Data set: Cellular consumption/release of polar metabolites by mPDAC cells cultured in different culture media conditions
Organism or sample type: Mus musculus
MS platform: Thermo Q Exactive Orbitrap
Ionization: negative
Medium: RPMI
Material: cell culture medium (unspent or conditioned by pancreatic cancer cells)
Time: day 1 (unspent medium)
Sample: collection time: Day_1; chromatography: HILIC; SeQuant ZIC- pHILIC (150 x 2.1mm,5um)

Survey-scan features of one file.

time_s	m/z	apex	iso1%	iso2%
507	102.856	1.8e4	-	-
509	211.051	9.1e4	-	-
509	192.913	6.6e4	-	-
509	105.937	4.8e4	-	-
509	350.863	4.8e4	35	36
509	137.988	4.5e4	-	-
509	307.995	2.3e4	-	-
509	146.047	2.2e4	-	-
509	118.052	2.1e4	-	-
509	87.978	2.0e4	-	-
509	464.209	1.8e4	-	-
510	411.093	1.2e5	-	-
510	167.014	3.8e4	-	-
510	215.058	3.0e4	-	-
510	485.137	1.8e4	-	-
511	164.985	2.7e4	-	-
511	138.021	2.4e4	-	-
511	204.915	2.1e4	-	-
511	349.727	2.1e4	-	-
511	865.162	2.0e4	-	-
511	385.017	1.9e4	-	-
512	196.905	6.6e4	-	-
512	302.003	4.7e4	-	-
512	87.009	3.1e4	-	-
512	272.924	1.8e4	-	-
513	102.057	8.6e4	-	-
513	370.872	5.7e4	-	-
513	364.039	2.2e4	-	-
513	270.891	1.8e4	-	-
515	188.941	9.3e4	-	-
515	122.968	7.4e4	-	-
515	286.061	5.1e4	-	-
515	120.058	4.3e4	-	-
515	113.025	3.7e4	-	-
515	290.896	2.8e4	-	-
515	71.014	2.0e4	-	-
515	127.949	1.9e4	-	-
515	292.202	1.8e4	-	-
516	194.941	4.9e4	-	-
516	136.045	4.1e4	-	-
